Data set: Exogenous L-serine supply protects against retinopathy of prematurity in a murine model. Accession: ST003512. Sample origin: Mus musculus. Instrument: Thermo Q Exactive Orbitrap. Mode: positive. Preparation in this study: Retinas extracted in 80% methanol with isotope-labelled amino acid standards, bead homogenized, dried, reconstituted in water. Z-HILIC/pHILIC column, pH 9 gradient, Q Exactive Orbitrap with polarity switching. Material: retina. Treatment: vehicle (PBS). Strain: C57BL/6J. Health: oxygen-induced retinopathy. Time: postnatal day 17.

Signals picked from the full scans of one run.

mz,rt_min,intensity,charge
89.0430,11.42,3.4e4,-
78.3963,11.42,3.4e4,-
255.0272,11.42,3.1e4,-
84.0589,11.44,2.7e5,-
149.0571,11.44,2.5e5,-
252.0349,11.44,1.2e5,-
110.0073,11.44,1.1e5,-
185.1641,11.44,7.7e4,-
85.0418,11.44,7.6e4,-
126.4143,11.44,6.7e4,-
102.0740,11.44,6.5e4,-
131.0811,11.44,6.5e4,-
125.6307,11.44,6.4e4,-
215.1382,11.44,6.4e4,-
773.0748,11.44,6.1e4,-
78.3663,11.44,5.2e4,-
82.5403,11.44,2.5e4,-
69.9251,11.44,2.5e4,-
130.0767,11.47,2.7e5,-
378.0458,11.47,2.3e5,-
103.0585,11.47,2.1e5,-
203.1382,11.47,1.9e5,-
130.0219,11.47,1.8e5,-
398.0317,11.47,1.1e5,-
80.9641,11.47,8.5e4,-
251.1069,11.47,8.3e4,-
78.3660,11.47,7.4e4,-
69.9004,11.47,5.8e4,-
171.0758,11.47,5.2e4,-
884.1291,11.47,5.1e4,-
157.2768,11.47,4.9e4,-
949.6321,11.47,4.3e4,-
630.0707,11.47,4.0e4,-
115.5498,11.47,3.9e4,-
629.1082,11.47,3.8e4,-
327.0068,11.47,3.7e4,-
90.4915,11.47,3.7e4,-
119.0855,11.47,3.3e4,-
353.8745,11.47,3.1e4,-
108.0319,11.47,2.7e4,-
634.1017,11.49,1.9e5,1
174.0755,11.49,1.5e5,-
328.1128,11.49,1.3e5,-
759.1152,11.49,1.1e5,-
249.1072,11.49,8.8e4,-
78.3649,11.49,7.5e4,-
173.0913,11.49,7.2e4,-
251.1085,11.49,7.1e4,-
196.0709,11.49,6.6e4,-
84.7421,11.49,6.1e4,-
88.4671,11.49,5.7e4,-
69.8992,11.49,5.3e4,-
136.0486,11.49,4.8e4,-
302.1335,11.49,3.2e4,-
84.0812,11.49,3.1e4,-
127.0277,11.51,1.7e5,-
102.0735,11.51,5.9e4,-
128.0702,11.51,5.1e4,-
246.0210,11.51,3.2e4,-
684.3918,11.51,3.0e4,-
139.0548,11.53,2.0e5,-
247.1391,11.53,1.6e5,-
245.0792,11.53,1.5e5,-
495.1078,11.53,1.1e5,-
345.1392,11.53,5.0e4,-
221.9775,11.53,4.0e4,-
264.0688,11.53,3.1e4,-
195.1220,11.53,2.7e4,-
233.1122,11.55,8.3e4,-
84.7429,11.55,4.6e4,-
157.0603,11.55,3.8e4,-
172.1519,11.55,3.1e4,-
175.0707,11.57,2.2e5,-
132.0764,11.57,2.0e5,-
107.0656,11.57,2.0e5,-
109.0762,11.57,6.5e4,-
97.0763,11.57,5.6e4,-
114.0663,11.57,5.0e4,-
124.0726,11.57,4.5e4,-
92.0467,11.57,3.9e4,-
121.0627,11.57,3.6e4,-
112.9999,11.57,3.0e4,-
530.0225,11.59,1.5e5,1
148.0943,11.59,7.2e4,-
474.0679,11.59,6.1e4,-
96.0685,11.59,4.5e4,-
171.0887,11.59,4.4e4,-
553.0498,11.59,3.5e4,-
141.1382,11.59,3.4e4,-
90.0396,11.59,3.2e4,-
74.0492,11.59,3.0e4,-
252.0325,11.59,2.9e4,-
584.0872,11.61,1.3e5,1
275.0515,11.61,1.1e5,-
422.0348,11.61,9.1e4,-
95.0607,11.61,7.1e4,-
204.9946,11.61,5.0e4,-
497.1141,11.61,4.7e4,2
161.0915,11.61,3.2e4,-
177.0872,11.61,2.8e4,-
